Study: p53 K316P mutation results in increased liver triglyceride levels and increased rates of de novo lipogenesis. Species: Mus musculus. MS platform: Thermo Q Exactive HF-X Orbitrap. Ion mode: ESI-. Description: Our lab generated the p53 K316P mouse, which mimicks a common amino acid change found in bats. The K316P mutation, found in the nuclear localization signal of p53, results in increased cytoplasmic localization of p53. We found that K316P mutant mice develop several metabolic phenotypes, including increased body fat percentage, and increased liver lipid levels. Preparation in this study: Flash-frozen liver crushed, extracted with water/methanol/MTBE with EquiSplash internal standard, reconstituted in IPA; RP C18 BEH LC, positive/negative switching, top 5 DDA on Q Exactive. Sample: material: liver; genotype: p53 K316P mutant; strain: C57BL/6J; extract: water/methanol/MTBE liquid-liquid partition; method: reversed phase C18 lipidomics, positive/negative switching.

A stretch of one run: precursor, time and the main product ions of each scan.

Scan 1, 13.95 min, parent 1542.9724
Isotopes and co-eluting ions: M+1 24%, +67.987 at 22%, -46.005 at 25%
strong (>30%): 152.996 279.233 281.248
medium (5-30%): 122.349 280.237 508.822 558.687

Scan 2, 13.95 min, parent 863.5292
strong (>30%): 61.012 213.014 302.235 710.519
medium (5-30%): 61.015 348.161 351.327 356.725

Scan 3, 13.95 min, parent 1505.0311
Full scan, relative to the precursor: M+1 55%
strong (>30%): 152.995 216.631 279.234 307.266
medium (5-30%): 105.999 121.785 235.055 280.236 281.246 309.283 310.470 437.525 508.122 1250.542

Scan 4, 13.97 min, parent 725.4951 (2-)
strong (>30%): 279.233 281.249
medium (5-30%): 152.995 280.236 282.251 302.236 415.227
weak (<5%): 104.045 120.900 137.053 152.848 174.320 253.434 255.233 266.691 307.263 417.236 610.729 710.791

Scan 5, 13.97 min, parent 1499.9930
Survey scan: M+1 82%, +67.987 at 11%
strong (>30%): 279.233
medium (5-30%): 152.995 254.943 281.249 289.965 307.265 415.224 843.875 1227.698 1499.983

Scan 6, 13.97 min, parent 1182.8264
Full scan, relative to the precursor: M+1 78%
strong (>30%): 143.118 197.131 256.196 352.260 710.408 881.064

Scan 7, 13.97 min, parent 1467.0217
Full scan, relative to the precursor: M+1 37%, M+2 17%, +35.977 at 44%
strong (>30%): 152.995 279.233 280.238 295.265
medium (5-30%): 183.801 186.837 235.144 281.247 288.698 531.289 1272.386 1375.073

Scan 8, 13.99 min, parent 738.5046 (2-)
strong (>30%): 279.233
medium (5-30%): 148.381 151.277 152.995 255.234 280.238 281.248 303.235 307.265 309.278 393.593

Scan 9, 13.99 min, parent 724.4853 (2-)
strong (>30%): 279.233
medium (5-30%): 152.995 280.236 281.248 415.225
weak (<5%): 283.265 706.616 1361.723

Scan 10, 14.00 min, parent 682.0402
strong (>30%): 143.010 213.015 218.264 453.033 682.042
medium (5-30%): 88.990 169.098 186.225 208.766

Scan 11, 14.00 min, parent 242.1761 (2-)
strong (>30%): 181.159 225.149 242.176
medium (5-30%): 224.165
weak (<5%): 50.680 61.008 79.595 92.995 100.042 111.884 194.987 198.185 202.991 222.285 222.999

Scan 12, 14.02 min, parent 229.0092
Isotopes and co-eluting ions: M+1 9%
strong (>30%): 229.009

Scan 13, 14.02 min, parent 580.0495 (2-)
strong (>30%): 580.050
medium (5-30%): 61.007 100.360 153.587 214.912 214.942 214.946 287.472 367.035 519.325
weak (<5%): 55.803 71.514 125.830 134.348

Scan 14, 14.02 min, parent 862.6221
strong (>30%): 61.003 213.014 348.061 783.766

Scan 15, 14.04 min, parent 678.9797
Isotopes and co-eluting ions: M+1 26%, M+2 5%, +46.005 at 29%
strong (>30%): 166.992
medium (5-30%): 61.010 61.014 314.987 678.979
weak (<5%): 219.919 399.024

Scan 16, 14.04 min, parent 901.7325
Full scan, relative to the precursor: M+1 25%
strong (>30%): 281.250
medium (5-30%): 223.132 228.885 333.652 370.304 703.448

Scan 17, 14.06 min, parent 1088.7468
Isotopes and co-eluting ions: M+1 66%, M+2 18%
strong (>30%): 101.071 143.118 155.082 186.124 197.129 209.144 291.985 302.238 581.488 599.431

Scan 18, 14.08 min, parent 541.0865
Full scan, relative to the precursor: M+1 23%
strong (>30%): 213.014 497.097
medium (5-30%): 61.014 195.024
weak (<5%): 94.992 98.134 214.019 257.005 311.248 372.728 373.845 442.877

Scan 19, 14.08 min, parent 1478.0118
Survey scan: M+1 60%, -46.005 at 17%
strong (>30%): 152.996 279.233 302.238
medium (5-30%): 121.968 145.019 281.250

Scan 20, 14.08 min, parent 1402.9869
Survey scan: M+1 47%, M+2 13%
strong (>30%): 152.994 255.233 281.249
medium (5-30%): 114.005 253.218 256.238 279.236 672.489 1020.427

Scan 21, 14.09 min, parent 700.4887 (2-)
strong (>30%): 255.233 279.233 281.249
medium (5-30%): 102.929 111.482 152.995 154.076 203.994 215.662 215.688 253.217 256.237 280.237 282.253 345.466 391.227 829.989 832.665 848.390

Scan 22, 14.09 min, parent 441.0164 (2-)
strong (>30%): 215.666 441.016
medium (5-30%): 57.018 60.833 71.715 91.422 112.047 113.163 148.909 163.857 187.882

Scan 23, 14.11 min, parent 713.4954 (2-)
strong (>30%): 255.233 279.233 281.249
medium (5-30%): 152.995 282.252 391.226 415.223
weak (<5%): 217.955 255.203 280.237 417.240

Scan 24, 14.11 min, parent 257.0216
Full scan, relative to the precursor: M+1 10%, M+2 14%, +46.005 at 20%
strong (>30%): 213.014 216.989 221.843 257.023
medium (5-30%): 61.012 160.815 209.001 219.845 228.989 230.198 236.996

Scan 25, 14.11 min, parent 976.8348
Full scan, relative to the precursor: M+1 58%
strong (>30%): 76.792 134.861 204.436 276.601

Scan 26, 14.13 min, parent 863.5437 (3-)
strong (>30%): 217.308 435.024

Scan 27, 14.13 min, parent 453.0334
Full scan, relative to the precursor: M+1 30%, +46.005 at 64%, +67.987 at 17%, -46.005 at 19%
strong (>30%): 213.014 453.035
medium (5-30%): 60.940 143.010 239.011 302.232 345.111

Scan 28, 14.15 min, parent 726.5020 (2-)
strong (>30%): 279.233 281.249
medium (5-30%): 152.995 255.232 280.236 282.252 283.264 302.237 307.264 417.241 706.024
weak (<5%): 184.064 198.898 281.886 309.284 415.228 632.028

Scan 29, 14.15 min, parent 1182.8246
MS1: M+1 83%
strong (>30%): 84.993 93.293 144.102 201.437 710.100

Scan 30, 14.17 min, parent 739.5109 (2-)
strong (>30%): 152.995 279.232 281.247
medium (5-30%): 135.809 173.329 184.830 188.302 272.940 309.278 333.160 349.059 596.291 713.210 713.346 782.937

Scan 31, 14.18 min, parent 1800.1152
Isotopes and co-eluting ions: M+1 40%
strong (>30%): 143.107 160.952 165.381 175.017 180.179 259.547 289.615 302.235 304.690 488.211 488.666 734.783 870.548

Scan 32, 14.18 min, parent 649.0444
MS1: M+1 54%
strong (>30%): 61.004 649.045
medium (5-30%): 225.951 435.022 437.256 580.386 594.713

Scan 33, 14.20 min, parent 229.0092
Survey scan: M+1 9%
strong (>30%): 229.009

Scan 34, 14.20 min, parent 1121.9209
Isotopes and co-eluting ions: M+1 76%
strong (>30%): 78.958 143.139 143.926 168.043 242.085 265.034 281.249 283.265 442.301

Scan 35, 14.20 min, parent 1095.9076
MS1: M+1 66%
strong (>30%): 78.958 151.196 168.042 172.806 255.232 307.251 730.205 998.346 1068.700
medium (5-30%): 191.148 377.730

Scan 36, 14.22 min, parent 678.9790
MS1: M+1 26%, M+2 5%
strong (>30%): 166.992
medium (5-30%): 61.007 70.879 302.190 314.986 661.680 678.973
weak (<5%): 50.957 61.010 142.984 334.256

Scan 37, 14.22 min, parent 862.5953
strong (>30%): 61.009 213.014 483.108

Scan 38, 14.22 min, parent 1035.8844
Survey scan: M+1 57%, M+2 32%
strong (>30%): 78.958 168.042 255.233 779.642
medium (5-30%): 121.111 255.828 321.360 378.997 476.057 582.486 863.458

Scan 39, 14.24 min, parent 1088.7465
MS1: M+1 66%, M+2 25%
strong (>30%): 101.071 143.118 155.081 169.098 186.124 197.129 229.807 240.786 256.202 341.809 508.353 893.625
medium (5-30%): 132.915 172.147

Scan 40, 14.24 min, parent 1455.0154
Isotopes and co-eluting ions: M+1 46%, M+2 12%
strong (>30%): 152.995 255.232 279.233 280.236 281.248
medium (5-30%): 124.027 134.011 282.253 283.266 323.823 369.059 504.891 535.803 837.800

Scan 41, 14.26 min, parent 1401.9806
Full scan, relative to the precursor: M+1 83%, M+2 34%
strong (>30%): 152.995 215.082 255.233
medium (5-30%): 134.162 136.959 144.961 226.852 279.233 281.249 302.192 391.226 409.233 671.459

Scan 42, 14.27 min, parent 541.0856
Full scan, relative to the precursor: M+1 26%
strong (>30%): 213.014 497.096
medium (5-30%): 61.009 195.023 212.992 257.004 302.239
weak (<5%): 61.012 219.212 284.766 323.673 333.362

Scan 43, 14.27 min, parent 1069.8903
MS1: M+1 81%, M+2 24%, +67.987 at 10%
strong (>30%): 78.958 168.041 255.233 753.634
medium (5-30%): 93.882 125.901 302.192 638.827

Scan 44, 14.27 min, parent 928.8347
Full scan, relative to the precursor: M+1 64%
strong (>30%): 138.935 169.113 704.252 713.279

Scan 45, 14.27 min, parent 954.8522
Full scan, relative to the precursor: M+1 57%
strong (>30%): 99.733 104.595 228.742 704.226

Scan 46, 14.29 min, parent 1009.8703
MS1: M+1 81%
strong (>30%): 78.958 168.042 255.233
medium (5-30%): 91.966 229.941 239.263

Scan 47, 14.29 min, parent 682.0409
strong (>30%): 61.007 89.961 284.344 302.237 329.734 453.034 682.035

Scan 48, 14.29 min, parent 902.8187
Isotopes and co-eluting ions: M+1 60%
strong (>30%): 65.784 65.964 79.551 256.127 649.511

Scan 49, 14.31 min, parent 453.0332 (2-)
strong (>30%): 213.014 453.034
medium (5-30%): 61.007 61.010 78.075 92.995 93.666 98.223 143.010 144.865 204.035 215.576 258.393 302.184

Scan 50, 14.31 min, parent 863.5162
strong (>30%): 213.014 263.178 277.895 345.942 376.245 799.497

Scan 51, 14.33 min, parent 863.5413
strong (>30%): 61.005 72.965 120.161 174.997 213.013 302.239
